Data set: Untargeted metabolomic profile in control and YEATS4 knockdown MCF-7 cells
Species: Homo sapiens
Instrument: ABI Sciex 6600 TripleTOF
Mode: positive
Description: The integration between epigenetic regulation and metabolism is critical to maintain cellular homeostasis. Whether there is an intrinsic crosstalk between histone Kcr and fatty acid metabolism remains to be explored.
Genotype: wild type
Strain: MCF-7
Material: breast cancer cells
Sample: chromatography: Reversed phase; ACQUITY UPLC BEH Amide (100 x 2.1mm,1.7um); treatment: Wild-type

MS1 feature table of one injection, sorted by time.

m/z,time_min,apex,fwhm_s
741.560,2.53,2.5e3,4
697.553,2.53,1.9e3,6
739.547,2.53,1.6e3,4
208.053,2.53,1.4e3,5
343.308,2.54,4.1e3,4
319.013,2.54,2.4e3,4
240.241,2.54,1.5e3,3
414.373,2.55,1.3e4,3
422.355,2.55,1.1e4,4
506.381,2.55,1.1e4,4
424.360,2.55,6.7e3,4
412.358,2.55,5.8e3,4
432.341,2.55,5.2e3,4
297.149,2.55,3.8e3,5
538.372,2.55,3.3e3,4
833.689,2.55,2.8e3,3
210.192,2.55,2.0e3,3
267.070,2.55,2.0e3,4
247.103,2.55,1.6e3,13
356.294,2.55,1.5e3,12
223.985,2.55,1.4e3,7
798.541,2.55,1.4e3,6
512.334,2.55,1.3e3,3
689.589,2.56,9.9e3,4
494.381,2.56,6.5e3,5
245.085,2.56,4.4e3,5
420.339,2.56,3.1e3,5
358.310,2.56,3.0e3,7
120.084,2.56,2.6e3,3
220.115,2.56,2.0e3,7
805.658,2.56,1.9e3,2
490.423,2.56,1.6e3,3
210.086,2.56,1.6e3,6
140.085,2.56,1.6e3,7
347.131,2.56,1.4e3,5
250.997,2.57,5.3e3,7
678.536,2.57,2.0e3,4
257.122,2.58,1.1e4,4
673.555,2.58,7.6e3,5
366.292,2.58,5.5e3,5
487.125,2.58,3.7e3,6
634.506,2.58,3.1e3,5
406.323,2.58,1.9e3,8
656.486,2.58,1.4e3,5
568.364,2.59,6.4e3,4
462.389,2.59,4.5e3,4
654.475,2.59,3.3e3,5
632.491,2.59,3.2e3,4
478.350,2.59,2.4e3,5
630.476,2.59,2.0e3,6
661.556,2.59,1.9e3,5
647.539,2.59,1.7e3,6
656.491,2.59,1.7e3,5
652.461,2.59,1.6e3,5
386.342,2.61,1.1e4,3
677.582,2.61,5.6e3,5
406.327,2.61,1.6e3,7
544.361,2.62,8.9e3,5
606.476,2.62,5.5e3,5
309.139,2.62,4.8e3,3
628.458,2.62,4.5e3,5
546.376,2.63,3.1e3,6
136.637,2.63,2.4e3,7
273.094,2.63,2.3e3,5
94.042,2.63,2.0e3,6
196.187,2.63,1.5e3,3
110.038,2.64,1.3e4,6
626.444,2.64,6.1e3,7
295.077,2.64,1.7e3,3
227.132,2.65,1.4e4,4
250.114,2.65,1.3e4,4
159.032,2.65,8.6e3,4
86.073,2.65,7.9e3,4
392.307,2.65,4.7e3,3
242.066,2.65,3.9e3,3
220.104,2.65,2.5e3,6
200.054,2.65,2.3e3,4
196.060,2.65,2.2e3,3
113.727,2.65,2.1e3,5
274.284,2.65,2.0e3,15
489.337,2.65,1.6e3,5
376.276,2.65,1.5e3,8
238.116,2.66,1.3e4,3
192.108,2.66,9.5e3,3
160.138,2.66,9.4e3,2
342.278,2.66,8.3e3,5
422.355,2.66,4.8e3,3
101.063,2.66,3.4e3,3
154.046,2.66,2.0e3,3
166.092,2.66,1.8e3,5
249.116,2.66,1.5e3,4
600.427,2.67,2.4e3,5
452.331,2.68,6.7e3,6
543.208,2.68,4.9e3,5
310.213,2.68,4.8e3,6
689.589,2.68,4.7e3,3
578.439,2.68,3.7e3,4
647.185,2.68,3.2e3,4
317.201,2.68,3.1e3,4
542.211,2.68,3.1e3,4
383.162,2.68,2.6e3,7
555.416,2.68,2.6e3,4
658.093,2.68,1.9e3,5
717.584,2.68,1.4e3,9
612.202,2.68,1.3e3,12
598.412,2.69,1.1e4,3
294.111,2.69,1.0e4,5
267.297,2.69,6.4e3,6
263.106,2.69,3.9e3,6
450.071,2.69,3.2e3,3
390.104,2.69,2.9e3,7
494.078,2.69,1.8e3,6
576.426,2.69,1.6e3,4
646.192,2.69,1.5e3,4
371.095,2.70,9.2e3,6
673.553,2.70,5.4e3,4
552.423,2.70,4.9e3,4
184.080,2.70,4.1e3,5
572.063,2.70,2.7e3,4
634.505,2.70,2.5e3,3
280.175,2.70,2.4e3,5
393.305,2.70,2.2e3,7
416.102,2.70,1.8e3,4
329.021,2.70,1.7e3,5
277.110,2.70,1.6e3,3
718.584,2.70,1.5e3,5
568.361,2.71,9.9e3,4
112.054,2.71,4.1e3,5
632.494,2.71,2.5e3,4
102.130,2.71,2.4e3,6
478.345,2.71,2.4e3,3
518.343,2.71,2.2e3,4
293.113,2.71,2.2e3,7
661.558,2.71,2.0e3,3
564.422,2.71,1.9e3,4
721.616,2.71,1.9e3,5
258.116,2.71,1.8e3,4
663.482,2.71,1.4e3,30
570.377,2.73,3.0e3,4
654.472,2.73,2.4e3,4
571.381,2.73,2.1e3,3
647.538,2.73,1.9e3,3
630.471,2.73,1.9e3,4
544.362,2.74,1.4e4,4
538.409,2.74,7.7e3,4
536.396,2.74,6.8e3,4
502.311,2.74,6.0e3,4
606.474,2.74,5.8e3,4
546.377,2.74,5.3e3,4
628.459,2.74,5.2e3,3
548.392,2.74,4.8e3,4
705.556,2.74,1.7e3,4
604.459,2.74,1.6e3,3
220.115,2.74,1.5e3,6
719.598,2.74,1.4e3,7
626.443,2.75,8.5e3,3
602.371,2.75,2.3e3,3
542.346,2.76,2.1e3,4
444.387,2.76,1.7e3,7
339.303,2.77,3.9e3,4
578.442,2.77,3.6e3,4
600.357,2.77,2.9e3,4
438.313,2.77,1.8e3,8
204.131,2.78,1.3e4,3
186.119,2.78,3.7e3,3
599.414,2.78,2.3e3,3
86.099,2.78,2.3e3,3
120.084,2.78,1.9e3,5
442.371,2.79,2.4e3,8
87.046,2.80,8.8e3,3
658.090,2.80,2.9e3,7
603.090,2.80,1.7e3,7
713.096,2.81,5.6e3,12
568.363,2.81,4.0e3,3
231.121,2.81,3.8e3,3
651.561,2.81,3.4e3,4
649.548,2.81,3.2e3,5
518.342,2.81,2.8e3,3
259.118,2.81,2.8e3,3
414.312,2.81,2.6e3,5
656.094,2.81,1.9e3,6
902.612,2.81,1.9e3,4
503.070,2.81,1.7e3,15
226.090,2.81,1.6e3,7
552.083,2.81,1.5e3,14
664.083,2.81,1.5e3,11
625.543,2.82,9.3e3,3
574.339,2.82,8.4e3,4
354.160,2.82,7.6e3,4
538.409,2.82,6.4e3,3
627.560,2.82,5.1e3,4
478.347,2.82,4.7e3,3
454.312,2.82,3.4e3,3
303.185,2.82,2.6e3,4
704.388,2.82,2.5e3,3
554.311,2.82,2.3e3,3
494.834,2.82,2.0e3,5
492.328,2.82,1.7e3,4
883.573,2.82,1.6e3,4
555.312,2.82,1.6e3,3
653.575,2.82,1.4e3,4
623.527,2.83,9.5e3,3
536.391,2.83,5.6e3,3
599.529,2.83,4.1e3,3
572.325,2.83,2.0e3,4
265.165,2.83,2.0e3,3
706.565,2.83,1.5e3,10
900.592,2.83,1.5e3,4
885.587,2.83,1.4e3,5
452.296,2.84,8.7e3,3
245.195,2.84,5.4e3,5
602.373,2.84,2.0e3,3
597.512,2.84,1.8e3,4
444.384,2.84,1.7e3,4
316.260,2.86,7.5e3,7
194.088,2.86,5.3e3,3
91.056,2.86,2.0e3,3
484.348,2.86,1.9e3,5
311.272,2.86,1.3e3,9
166.078,2.87,7.2e3,4
204.075,2.88,2.6e3,3
603.560,2.88,2.1e3,9
329.163,2.88,1.4e3,3
601.541,2.88,1.4e3,9
222.088,2.89,9.2e3,3
174.082,2.89,8.1e3,2
176.080,2.89,5.8e3,2
263.152,2.89,2.5e3,3
239.114,2.89,1.8e3,4
126.070,2.89,1.5e3,3
623.529,2.90,5.6e3,3
600.344,2.90,3.3e3,5
576.530,2.90,2.7e3,4
314.247,2.90,2.2e3,7
495.083,2.90,1.4e3,5
578.547,2.90,1.4e3,8
499.077,2.91,5.5e3,6
660.092,2.91,4.3e3,5
715.095,2.91,3.9e3,12
711.100,2.91,3.9e3,12
501.073,2.91,3.9e3,5
605.088,2.91,3.2e3,12
497.079,2.91,3.1e3,8
658.095,2.91,3.1e3,8
274.284,2.91,2.6e3,4
662.087,2.91,2.4e3,13
709.103,2.91,2.3e3,13
609.083,2.91,2.3e3,12
656.100,2.91,2.2e3,12
603.093,2.91,2.0e3,5
446.071,2.91,1.9e3,6
719.088,2.91,1.6e3,8
393.301,2.91,1.5e3,3
900.602,2.91,1.5e3,3
444.074,2.91,1.4e3,4
859.570,2.91,1.4e3,3
600.531,2.92,1.5e3,3
311.268,2.92,1.5e3,8
416.352,2.93,5.5e3,3
400.297,2.93,5.4e3,2
549.512,2.93,5.4e3,3
487.126,2.93,4.2e3,4
105.036,2.93,3.3e3,3
547.492,2.93,2.9e3,3
74.932,2.93,2.9e3,16
466.312,2.93,2.7e3,5
180.072,2.93,1.4e3,3
128.074,2.94,6.0e3,3
493.396,2.94,5.9e3,3
124.090,2.94,5.5e3,32
164.061,2.94,4.5e3,3
167.087,2.94,4.4e3,41
472.116,2.94,3.3e3,3
302.246,2.94,2.4e3,5
245.105,2.94,2.4e3,5
407.152,2.95,8.3e3,2
229.069,2.95,6.7e3,2
264.081,2.95,4.2e3,3
155.086,2.95,3.9e3,3
414.338,2.95,3.6e3,4
504.324,2.95,3.2e3,5
305.059,2.95,2.2e3,2
760.546,2.95,1.8e3,14
191.971,2.95,1.6e3,3
575.527,2.96,7.2e3,4
502.312,2.96,6.7e3,4
490.310,2.96,5.0e3,4
218.100,2.96,3.9e3,18
145.080,2.96,3.7e3,19
318.312,2.96,3.1e3,5
316.297,2.96,3.1e3,4
577.542,2.96,3.1e3,8
518.281,2.96,2.4e3,4
462.316,2.96,2.2e3,7
296.182,2.96,1.6e3,3
836.580,2.96,1.5e3,18
474.277,2.96,1.4e3,6
170.098,2.96,1.3e3,18
852.598,2.98,1.5e3,8
208.140,2.99,4.2e3,3
111.058,2.99,3.9e3,41
144.107,2.99,3.3e3,3
478.313,2.99,2.4e3,9
190.114,2.99,2.1e3,4
247.154,3.01,1.3e4,4
188.077,3.01,4.1e3,4
476.294,3.01,3.5e3,6
386.305,3.01,2.8e3,7
210.141,3.01,2.1e3,18
436.299,3.01,2.1e3,4
492.260,3.01,1.9e3,4
300.228,3.01,1.5e3,4
123.059,3.02,6.3e3,44
388.321,3.02,5.5e3,6
112.054,3.02,2.6e3,4
284.110,3.02,2.2e3,15
174.108,3.02,2.0e3,21
130.069,3.05,4.0e3,11
144.070,3.07,1.1e4,4
150.060,3.07,5.6e3,26
192.075,3.07,4.4e3,3
231.178,3.07,4.2e3,6
230.024,3.07,3.8e3,4
426.278,3.07,3.0e3,6
146.067,3.07,2.6e3,4
312.031,3.07,2.2e3,3
236.042,3.07,2.1e3,4
133.036,3.07,1.9e3,3
271.052,3.07,1.4e3,4
148.047,3.10,7.4e3,4
266.123,3.11,2.2e3,11
286.213,3.12,6.1e3,4
152.076,3.12,4.3e3,4
254.127,3.12,2.1e3,5
249.136,3.13,1.5e3,4
360.289,3.14,4.7e3,5
358.273,3.17,3.1e3,4
89.044,3.17,1.6e3,3
275.153,3.20,3.7e3,5
274.211,3.22,1.2e4,6
112.053,3.22,8.1e3,4
262.991,3.22,3.5e3,35
228.107,3.22,1.4e3,4
250.088,3.23,1.4e3,4
420.987,3.24,1.4e3,30
254.112,3.28,3.7e3,4
159.001,3.28,2.4e3,13
360.289,3.28,1.8e3,4
377.161,3.29,3.7e3,4
208.177,3.30,2.3e3,28
107.052,3.32,2.5e3,11
166.091,3.32,1.3e3,4
124.028,3.33,7.6e3,18
332.257,3.35,1.0e4,4
272.196,3.35,3.9e3,4
233.137,3.35,2.1e3,5
125.029,3.35,1.6e3,20
243.080,3.37,1.4e3,3
201.119,3.38,4.2e3,3
282.177,3.38,2.1e3,3
102.971,3.38,1.9e3,29
327.154,3.39,6.6e3,5
559.174,3.39,3.4e3,3
159.035,3.39,3.0e3,5
83.000,3.39,2.9e3,4
302.208,3.39,2.4e3,3
82.054,3.39,2.3e3,31
328.153,3.39,2.2e3,5
330.240,3.39,2.0e3,4
367.070,3.39,1.9e3,5
566.285,3.39,1.7e3,3
99.981,3.39,1.6e3,26
127.101,3.40,7.4e3,10
80.051,3.40,2.9e3,3
323.002,3.40,2.3e3,28
78.036,3.40,1.4e3,3
147.085,3.40,1.3e3,59
172.949,3.40,1.3e3,24
338.981,3.44,7.6e3,29
180.108,3.44,2.9e3,4
398.992,3.44,1.7e3,25
296.968,3.44,1.4e3,27
180.984,3.45,5.2e3,34
214.962,3.47,4.8e3,25
414.970,3.47,4.5e3,24
314.104,3.47,4.0e3,4
129.106,3.47,2.3e3,6
243.143,3.47,2.1e3,4
273.059,3.47,1.3e3,7
157.022,3.50,4.4e3,34
141.044,3.50,1.7e3,33
260.967,3.50,1.4e3,28
135.034,3.51,7.6e3,4
190.019,3.51,7.3e3,5
325.101,3.51,5.1e3,4
250.034,3.51,3.1e3,4
296.160,3.51,2.9e3,4
110.038,3.51,2.3e3,4
240.996,3.52,7.2e3,27
169.139,3.52,1.6e3,47
